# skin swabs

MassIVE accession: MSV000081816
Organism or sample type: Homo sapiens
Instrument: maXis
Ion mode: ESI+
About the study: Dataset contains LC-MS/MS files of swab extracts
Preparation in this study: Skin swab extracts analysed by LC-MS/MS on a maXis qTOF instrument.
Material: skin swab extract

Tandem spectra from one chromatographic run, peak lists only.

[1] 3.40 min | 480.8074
87.049 = 91
89.060 = 754
131.071 = 208
133.084 = 1000
134.086 = 120
135.103 = 123
147.065 = 92
163.091 = 141
175.087 = 106
177.111 = 595
177.188 = 107
189.109 = 96
204.133 = 110
208.132 = 123
221.130 = 126
222.138 = 148
243.149 = 130
265.157 = 124
266.139 = 90
283.175 = 151
284.135 = 89
287.143 = 114
291.191 = 97
298.163 = 96
309.056 = 96
347.198 = 113
353.173 = 85
365.131 = 109
368.216 = 123
371.235 = 85
397.236 = 254
398.256 = 91
411.223 = 114
436.780 = 95
472.814 = 141
480.811 = 173

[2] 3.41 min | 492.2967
89.064 = 200
117.091 = 90
131.070 = 160
133.088 = 577
149.105 = 120
170.023 = 112
177.109 = 434
193.048 = 1000
199.095 = 120
199.120 = 97
203.133 = 106
210.122 = 194
221.139 = 166
228.113 = 107
233.070 = 197
237.076 = 285
238.077 = 254
262.159 = 93
283.171 = 89
285.113 = 118
287.701 = 128
296.194 = 95
373.220 = 97
429.261 = 103
441.689 = 104
473.250 = 96
474.536 = 102
475.216 = 954
476.231 = 155
477.224 = 91
481.258 = 100
481.313 = 161
483.268 = 171
483.785 = 113
484.289 = 97
492.297 = 107

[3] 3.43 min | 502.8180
80.054 = 35
87.043 = 35
89.060 = 522
103.041 = 34
117.091 = 77
131.068 = 53
133.086 = 1000
134.089 = 98
146.094 = 32
155.102 = 62
157.090 = 36
177.113 = 585
221.138 = 259
230.156 = 60
243.151 = 82
265.166 = 71
274.180 = 33
288.183 = 38
309.184 = 58
322.196 = 36
327.035 = 40
353.217 = 96
397.238 = 44
441.280 = 44
451.279 = 37
459.277 = 43
485.317 = 42
486.486 = 34
494.299 = 153
502.814 = 163

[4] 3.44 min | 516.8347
89.058 = 548
133.087 = 1000
166.085 = 218
170.026 = 268
175.100 = 231
176.112 = 223
177.113 = 379
188.097 = 238
210.115 = 283
219.090 = 203
221.141 = 340
236.117 = 293
239.120 = 220
249.147 = 197
254.135 = 253
284.181 = 257
305.157 = 424
307.203 = 208
309.105 = 240
310.179 = 193
320.182 = 191
327.215 = 210
351.170 = 231
397.243 = 210
398.244 = 201
488.201 = 242
505.272 = 707
505.772 = 647
506.279 = 441
509.772 = 205
513.790 = 653
514.295 = 310
514.801 = 240
515.316 = 503

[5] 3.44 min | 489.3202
89.062 = 239
103.043 = 223
131.060 = 308
133.088 = 1000
134.087 = 272
148.102 = 206
161.118 = 258
191.133 = 338
193.039 = 406
220.062 = 261
226.111 = 220
228.105 = 247
229.098 = 236
235.089 = 181
236.100 = 228
238.089 = 267
242.798 = 264
250.167 = 192
254.148 = 275
265.152 = 179
283.148 = 195
291.181 = 269
296.159 = 173
298.190 = 214
315.050 = 231
328.125 = 203
338.051 = 209
385.189 = 203
391.091 = 223
455.225 = 247
471.316 = 981
472.285 = 195
472.325 = 236
481.259 = 330
486.176 = 201
486.263 = 187

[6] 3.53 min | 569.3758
87.037 = 106
89.060 = 688
102.068 = 114
117.090 = 178
124.087 = 80
131.073 = 96
133.087 = 1000
134.092 = 63
175.097 = 114
177.113 = 429
178.116 = 143
221.139 = 283
243.149 = 97
265.169 = 87
266.188 = 66
295.696 = 78
305.140 = 68
316.703 = 65
327.199 = 159
353.223 = 84
375.742 = 62
391.183 = 64
397.242 = 108
405.063 = 65
441.276 = 82
498.943 = 95
508.672 = 76
538.814 = 64
560.336 = 80
569.368 = 117

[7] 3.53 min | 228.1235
98.985 = 146
101.959 = 105
157.104 = 101
163.117 = 104
191.131 = 113
195.136 = 148
204.970 = 91
211.132 = 123
212.169 = 160
228.121 = 1000

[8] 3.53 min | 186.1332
81.072 = 255
95.084 = 201
115.055 = 147
121.105 = 442
127.087 = 99
133.102 = 207
142.068 = 244
145.105 = 150
145.949 = 281
146.107 = 193
163.116 = 1000
164.113 = 173
182.131 = 147

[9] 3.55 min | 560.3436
80.046 = 76
89.060 = 479
102.067 = 197
107.093 = 71
131.069 = 153
133.086 = 1000
134.091 = 228
175.104 = 245
177.114 = 711
194.050 = 73
199.124 = 181
204.140 = 83
219.119 = 78
221.139 = 330
222.140 = 183
228.117 = 120
238.079 = 79
239.149 = 69
240.141 = 84
243.039 = 74
243.149 = 96
267.163 = 72
291.169 = 81
295.683 = 76
298.201 = 76
309.195 = 115
312.210 = 86
327.203 = 102
355.172 = 73
355.230 = 87
441.247 = 89
478.328 = 84
496.936 = 79
547.314 = 75
553.827 = 103
560.345 = 104

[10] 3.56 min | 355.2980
93.070 = 172
116.105 = 85
117.086 = 141
119.045 = 166
167.102 = 315
181.023 = 122
189.018 = 68
217.795 = 87
228.122 = 244
252.238 = 1000
253.227 = 126
254.815 = 135
258.088 = 35
267.166 = 137
303.160 = 153
315.176 = 170
319.195 = 103
321.171 = 180
332.215 = 99
353.111 = 128

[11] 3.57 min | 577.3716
89.061 = 800
103.042 = 220
131.069 = 209
133.086 = 1000
144.079 = 241
147.062 = 302
177.112 = 550
178.118 = 225
191.092 = 469
193.051 = 432
199.117 = 223
206.114 = 227
208.973 = 207
221.138 = 318
225.168 = 232
235.114 = 336
237.075 = 329
266.807 = 207
305.216 = 227
309.194 = 186
321.166 = 197
329.166 = 237
339.715 = 237
369.188 = 188
408.387 = 197
436.094 = 186
480.260 = 258
524.231 = 190
545.269 = 327
560.846 = 188
563.280 = 438
568.855 = 466
569.346 = 575
574.307 = 230
574.786 = 285
575.135 = 225

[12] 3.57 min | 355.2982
150.931 = 172
201.165 = 115
215.144 = 121
252.217 = 170
252.235 = 150
254.868 = 97
255.063 = 97
255.780 = 24
289.213 = 125
290.215 = 95
303.186 = 156
311.089 = 115
312.975 = 196
314.013 = 119
317.096 = 129
335.187 = 147
336.250 = 135
337.173 = 151
341.236 = 105
353.120 = 135
355.294 = 1000

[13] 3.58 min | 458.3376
103.077 = 365
115.075 = 170
133.082 = 154
147.105 = 240
161.116 = 305
188.095 = 133
199.040 = 198
205.141 = 347
219.156 = 144
221.133 = 345
223.135 = 227
250.167 = 165
261.189 = 157
263.193 = 165
275.194 = 172
281.190 = 167
288.701 = 154
314.201 = 159
334.283 = 298
350.172 = 141
352.136 = 243
378.959 = 193
412.257 = 251
413.281 = 227
414.275 = 141
424.285 = 191
434.985 = 172
440.968 = 149
441.180 = 196
441.305 = 1000
441.515 = 292
442.315 = 368
447.725 = 259
456.302 = 217
456.774 = 157
458.337 = 990

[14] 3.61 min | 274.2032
76.079 = 97
98.096 = 125
109.105 = 67
126.087 = 89
129.090 = 80
132.101 = 72
142.017 = 62
144.136 = 269
145.149 = 112
158.122 = 78
170.116 = 85
173.110 = 80
175.106 = 55
188.126 = 329
189.024 = 60
189.133 = 102
206.144 = 53
207.187 = 114
227.167 = 77
257.154 = 40
274.202 = 1000

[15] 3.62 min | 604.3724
88.049 = 96
89.060 = 406
89.082 = 88
103.040 = 102
124.078 = 95
133.088 = 1000
135.095 = 94
155.096 = 197
175.096 = 156
177.112 = 407
177.147 = 77
199.123 = 122
203.132 = 75
221.138 = 207
230.044 = 78
243.151 = 77
263.148 = 133
265.170 = 163
266.171 = 136
291.175 = 75
307.171 = 125
309.202 = 166
331.142 = 87
371.172 = 101
397.238 = 123
417.255 = 79
526.280 = 75
533.116 = 99
539.359 = 84
542.614 = 79
543.324 = 77
548.654 = 91
564.308 = 84
573.319 = 98
593.355 = 76
604.367 = 172

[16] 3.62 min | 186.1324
93.069 = 408
98.052 = 363
115.915 = 243
120.050 = 419
127.089 = 554
145.102 = 633
155.990 = 266
163.118 = 1000
164.101 = 206
181.980 = 183
186.129 = 487

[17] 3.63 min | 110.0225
98.511 = 1000

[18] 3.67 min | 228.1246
128.954 = 75
145.926 = 57
147.116 = 91
183.134 = 70
209.172 = 101
228.122 = 1000

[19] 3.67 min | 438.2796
89.060 = 456
102.065 = 110
115.066 = 75
124.086 = 111
131.075 = 133
133.085 = 1000
134.090 = 150
135.085 = 78
155.080 = 92
155.098 = 101
164.103 = 115
166.086 = 100
167.091 = 75
168.107 = 123
174.095 = 67
175.104 = 69
177.116 = 335
178.118 = 114
179.130 = 71
181.134 = 94
199.119 = 168
219.125 = 92
221.139 = 263
243.151 = 89
254.151 = 99
264.973 = 139
265.171 = 101
266.167 = 121
298.170 = 68
309.190 = 70
327.212 = 87
330.180 = 68
397.165 = 102
415.199 = 106

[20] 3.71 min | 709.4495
89.060 = 212
103.071 = 47
107.065 = 54
131.078 = 45
133.087 = 444
155.101 = 49
175.103 = 54
177.112 = 276
210.110 = 39
221.142 = 119
222.136 = 59
243.154 = 39
265.177 = 61
274.168 = 47
276.158 = 52
277.142 = 39
345.926 = 41
388.256 = 51
409.234 = 39
426.749 = 48
446.260 = 40
480.794 = 45
484.930 = 70
525.285 = 52
546.359 = 39
659.378 = 60
700.847 = 39
700.933 = 139
701.453 = 144
702.986 = 40
703.403 = 39
703.899 = 46
709.442 = 1000

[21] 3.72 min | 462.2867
87.044 = 267
89.057 = 664
90.061 = 137
93.068 = 94
102.065 = 104
117.051 = 97
124.080 = 105
133.085 = 1000
134.093 = 95
155.099 = 241
168.103 = 216
177.077 = 78
177.113 = 741
198.124 = 82
199.128 = 220
203.125 = 111
220.123 = 83
221.143 = 221
233.066 = 157
251.059 = 82
265.162 = 423
268.182 = 90
284.193 = 79
296.181 = 102
302.147 = 100
326.139 = 83
327.209 = 90
329.878 = 117
345.132 = 77
359.184 = 79
415.246 = 84
445.211 = 79
459.276 = 227
460.280 = 78

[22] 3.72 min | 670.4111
89.063 = 206
113.062 = 220
131.079 = 220
133.084 = 449
134.097 = 161
147.098 = 268
191.103 = 190
205.158 = 145
231.107 = 218
235.110 = 163
235.127 = 163
245.031 = 131
263.195 = 179
277.005 = 195
281.053 = 204
290.943 = 172
307.047 = 163
309.957 = 152
335.960 = 175
349.118 = 136
450.257 = 138
458.192 = 163
477.291 = 184
481.176 = 159
492.175 = 131
540.006 = 206
561.305 = 190
611.391 = 131
621.977 = 188
622.028 = 1000
623.016 = 286
629.901 = 136
631.231 = 218
635.046 = 145
652.208 = 168
654.485 = 147

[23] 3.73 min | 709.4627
131.073 = 144
133.089 = 1000
134.087 = 159
166.096 = 156
175.091 = 88
177.117 = 157
199.127 = 104
219.122 = 89
276.177 = 154
285.108 = 97
287.940 = 92
295.181 = 123
303.138 = 101
342.194 = 93
349.173 = 101
355.367 = 113
359.217 = 107
369.122 = 99
483.249 = 96
621.338 = 140
666.275 = 108
670.939 = 117
674.902 = 109
700.952 = 198
701.327 = 90
701.358 = 118
701.405 = 119
701.901 = 176
702.370 = 117
703.403 = 97
703.902 = 121
703.944 = 101

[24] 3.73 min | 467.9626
89.059 = 282
107.085 = 242
117.091 = 352
124.084 = 255
131.068 = 199
133.084 = 691
146.102 = 317
177.113 = 1000
199.127 = 457
212.131 = 263
219.149 = 199
221.128 = 610
221.154 = 185
228.124 = 255
245.120 = 212
253.166 = 271
259.163 = 269
263.165 = 258
271.149 = 379
283.160 = 212
285.065 = 239
301.163 = 185
303.181 = 298
306.097 = 242
309.200 = 425
331.146 = 212
332.199 = 255
347.219 = 231
349.163 = 255
379.101 = 237
391.110 = 215
435.270 = 497
435.314 = 290
449.219 = 204
453.273 = 261
460.258 = 215

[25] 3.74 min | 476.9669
87.044 = 46
89.062 = 829
90.065 = 56
102.071 = 87
113.050 = 48
131.079 = 51
133.087 = 1000
133.112 = 89
134.093 = 83
135.094 = 56
146.097 = 100
155.101 = 165
166.117 = 53
177.113 = 574
178.109 = 65
179.129 = 70
199.137 = 47
203.124 = 49
219.130 = 73
221.111 = 64
221.141 = 333
222.140 = 138
243.151 = 64
265.155 = 100
266.156 = 89
283.179 = 47
292.820 = 74
298.152 = 70
307.173 = 46
333.195 = 48
353.216 = 68
398.225 = 51
403.206 = 51
403.713 = 56
459.234 = 68
475.233 = 122

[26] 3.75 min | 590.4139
89.065 = 142
103.076 = 161
133.085 = 227
147.082 = 99
147.104 = 153
177.050 = 129
199.126 = 101
207.104 = 177
223.151 = 112
231.046 = 128
237.116 = 112
251.119 = 201
260.171 = 117
261.123 = 139
274.885 = 102
281.155 = 110
301.842 = 99
313.197 = 109
317.928 = 126
358.014 = 104
391.159 = 113
481.164 = 113
495.336 = 115
511.308 = 113
518.611 = 126
533.882 = 128
542.235 = 94
555.372 = 93
573.287 = 117
573.362 = 118
573.423 = 177
584.256 = 141
587.000 = 137
588.252 = 128
588.409 = 182
590.408 = 1000

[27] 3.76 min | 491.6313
87.047 = 65
89.061 = 644
90.063 = 46
102.068 = 84
115.079 = 40
117.077 = 36
124.082 = 36
130.089 = 66
131.065 = 71
133.086 = 1000
134.089 = 62
142.087 = 35
155.100 = 156
156.093 = 36
159.045 = 34
161.121 = 61
165.093 = 33
168.099 = 72
173.078 = 38
175.091 = 39
177.116 = 590
178.112 = 41
199.124 = 101
221.133 = 335
222.145 = 47
239.152 = 57
243.144 = 63
265.148 = 117
265.178 = 62
307.169 = 43
326.211 = 33
327.194 = 53
384.109 = 40
397.246 = 37
415.263 = 64
489.269 = 34

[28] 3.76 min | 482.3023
89.059 = 594
90.066 = 172
101.062 = 167
103.046 = 226
104.074 = 153
117.091 = 151
131.072 = 287
132.087 = 220
133.083 = 609
133.109 = 163
155.098 = 172
177.113 = 753
177.206 = 261
178.108 = 188
180.132 = 184
184.132 = 193
188.093 = 180
206.130 = 155
215.122 = 188
221.135 = 1000
222.141 = 328
243.160 = 253
245.142 = 293
254.127 = 180
291.121 = 190
305.154 = 157
309.188 = 201
353.207 = 261
362.222 = 255
375.229 = 201
391.148 = 159
391.247 = 172
397.235 = 220
397.265 = 153
451.243 = 180
480.357 = 245

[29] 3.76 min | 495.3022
87.048 = 91
89.059 = 613
91.064 = 62
102.065 = 90
117.089 = 181
125.082 = 58
130.083 = 104
131.073 = 149
133.085 = 1000
135.102 = 65
146.076 = 78
155.099 = 151
166.089 = 88
168.109 = 67
175.099 = 67
175.121 = 58
177.112 = 336
178.119 = 66
187.123 = 58
188.102 = 62
190.124 = 52
199.117 = 90
210.116 = 119
219.118 = 62
221.135 = 177
225.074 = 62
243.149 = 140
265.159 = 84
283.143 = 59
283.182 = 89
309.192 = 91
327.251 = 53
353.213 = 118
461.215 = 54
482.982 = 50
485.306 = 60

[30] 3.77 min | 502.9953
89.061 = 603
102.077 = 80
111.083 = 92
117.099 = 81
124.083 = 161
133.089 = 858
134.091 = 85
155.101 = 250
166.094 = 110
175.095 = 157
177.113 = 1000
178.116 = 118
189.780 = 132
190.135 = 84
199.137 = 126
210.115 = 123
221.138 = 552
222.150 = 80
230.137 = 89
233.075 = 124
233.134 = 100
236.128 = 92
243.149 = 160
243.187 = 100
263.156 = 114
264.157 = 115
265.168 = 220
276.163 = 123
296.145 = 98
309.210 = 118
360.754 = 91
364.206 = 96
391.203 = 107
393.231 = 79
487.124 = 105
497.328 = 78

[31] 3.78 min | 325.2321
86.093 = 421
91.054 = 534
137.060 = 362
141.040 = 357
175.113 = 330
196.125 = 353
205.163 = 452
207.079 = 317
213.088 = 208
219.179 = 457
233.151 = 1000
233.195 = 86
234.211 = 91
235.174 = 195
271.205 = 154
286.276 = 335
290.086 = 258
295.029 = 81
306.235 = 231
307.249 = 308
309.177 = 452
323.199 = 344

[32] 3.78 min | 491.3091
87.053 = 94
89.060 = 1000
95.052 = 115
113.064 = 80
124.086 = 192
131.080 = 92
133.090 = 733
142.081 = 76
155.100 = 156
159.102 = 75
168.108 = 168
175.117 = 104
177.113 = 565
178.116 = 72
190.114 = 68
190.995 = 75
193.110 = 103
199.128 = 326
201.127 = 71
203.126 = 122
212.128 = 76
217.125 = 66
221.134 = 206
222.127 = 86
228.125 = 159
265.166 = 121
271.070 = 67
275.739 = 115
309.181 = 76
346.711 = 117
349.274 = 69
351.197 = 74
435.285 = 123
441.269 = 73
476.259 = 66
489.331 = 71

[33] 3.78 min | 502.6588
80.054 = 89
87.041 = 262
88.049 = 67
89.057 = 512
90.064 = 131
103.039 = 68
104.077 = 65
113.055 = 74
124.080 = 70
131.057 = 106
133.084 = 1000
134.087 = 158
146.090 = 68
157.080 = 88
159.120 = 79
161.112 = 83
166.080 = 70
175.096 = 112
177.111 = 563
195.089 = 76
199.126 = 347
217.104 = 86
219.123 = 86
221.138 = 277
276.162 = 73
283.174 = 71
287.162 = 77
295.197 = 93
307.189 = 83
309.187 = 138
314.207 = 68
327.197 = 66
331.214 = 74
353.210 = 86
400.456 = 77
449.277 = 81

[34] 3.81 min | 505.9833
87.049 = 157
89.061 = 937
117.085 = 155
124.080 = 337
133.083 = 1000
166.056 = 261
174.072 = 282
175.086 = 274
177.109 = 603
199.105 = 151
217.095 = 253
218.120 = 182
219.122 = 241
221.136 = 130
221.147 = 144
223.152 = 140
247.093 = 144
265.161 = 261
269.090 = 134
269.194 = 153
277.145 = 153
278.065 = 103
298.159 = 167
300.086 = 134
300.132 = 123
311.208 = 103
434.298 = 138
443.198 = 174
451.256 = 226
462.292 = 142
469.012 = 105
485.285 = 105
491.330 = 239
502.238 = 119
503.359 = 113
504.252 = 117

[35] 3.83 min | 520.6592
87.046 = 139
89.062 = 1000
90.062 = 134
91.078 = 133
101.020 = 162
133.086 = 992
134.085 = 173
137.095 = 142
155.102 = 191
161.123 = 170
175.096 = 147
177.081 = 115
177.114 = 545
178.118 = 281
209.117 = 121
219.122 = 97
222.137 = 154
228.114 = 293
228.137 = 131
245.087 = 115
265.156 = 117
267.075 = 133
267.201 = 146
283.164 = 112
287.004 = 117
293.182 = 113
309.186 = 193
351.082 = 112
353.219 = 181
359.191 = 159
459.250 = 129
468.946 = 138
477.023 = 159
503.245 = 99
507.295 = 100
518.268 = 95

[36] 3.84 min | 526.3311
80.056 = 396
89.061 = 393
117.092 = 206
133.086 = 1000
147.098 = 274
166.087 = 259
175.100 = 194
177.111 = 677
178.117 = 182
187.089 = 221
199.132 = 398
215.124 = 172
217.198 = 174
226.167 = 286
228.119 = 231
234.155 = 318
237.080 = 169
243.158 = 241
259.151 = 229
261.138 = 214
269.075 = 204
273.118 = 174
283.163 = 197
296.185 = 169
309.191 = 259
309.226 = 256
318.693 = 187
354.223 = 199
396.213 = 187
398.259 = 202
411.280 = 259
435.258 = 219
483.213 = 192
490.255 = 219
494.151 = 174
526.334 = 291

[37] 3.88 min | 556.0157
89.066 = 357
113.066 = 342
133.086 = 658
134.088 = 338
161.130 = 228
163.123 = 298
174.047 = 228
177.109 = 853
219.117 = 302
221.138 = 1000
229.123 = 228
235.089 = 305
237.068 = 323
243.157 = 257
253.196 = 401
261.038 = 331
261.212 = 272
265.170 = 416
274.181 = 309
283.175 = 279
292.849 = 478
294.085 = 235
321.163 = 291
333.088 = 312
351.176 = 239
351.216 = 239
429.278 = 302
430.260 = 224
433.205 = 353
481.249 = 232
484.274 = 342
530.320 = 261
539.304 = 224
541.366 = 261
547.995 = 364
553.726 = 401

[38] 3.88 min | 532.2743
85.028 = 114
85.036 = 138
85.051 = 90
103.039 = 114
113.059 = 89
127.042 = 177
129.056 = 1000
130.060 = 117
131.087 = 116
133.090 = 108
145.053 = 180
147.067 = 816
147.118 = 157
148.067 = 127
163.057 = 296
212.159 = 119
213.161 = 144
227.172 = 88
229.121 = 93
253.164 = 236
253.195 = 707
254.210 = 178
255.088 = 105
271.202 = 414
273.104 = 151
309.125 = 172
395.295 = 189
413.307 = 251
415.303 = 98
431.318 = 599
432.322 = 396
433.254 = 187
513.348 = 90
517.305 = 86
521.004 = 92
530.368 = 88

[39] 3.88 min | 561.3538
80.053 = 120
89.061 = 565
102.069 = 304
103.077 = 197
105.074 = 144
117.092 = 104
121.090 = 163
124.093 = 153
131.068 = 107
133.086 = 1000
133.115 = 104
135.099 = 107
157.075 = 107
168.108 = 142
177.114 = 796
178.114 = 107
184.977 = 107
199.121 = 144
209.105 = 132
215.101 = 127
221.133 = 157
228.114 = 119
239.148 = 114
242.129 = 115
243.142 = 102
243.206 = 104
270.095 = 128
295.713 = 110
334.200 = 125
353.216 = 246
355.086 = 109
421.258 = 139
471.281 = 123
543.363 = 221
544.401 = 117
558.353 = 112

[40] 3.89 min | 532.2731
83.050 = 155
85.031 = 195
87.065 = 188
109.104 = 178
111.034 = 171
111.051 = 300
119.097 = 197
127.037 = 140
129.058 = 387
131.061 = 133
147.030 = 182
147.066 = 1000
151.035 = 162
157.101 = 131
166.062 = 164
170.100 = 152
220.056 = 162
228.116 = 141
249.096 = 124
253.188 = 717
271.205 = 229
272.210 = 307
295.190 = 176
319.123 = 157
355.301 = 140
374.000 = 133
413.299 = 188
415.308 = 147
428.761 = 134
431.312 = 703
447.196 = 141
463.289 = 206
494.226 = 124
517.318 = 236
529.248 = 138
530.183 = 133
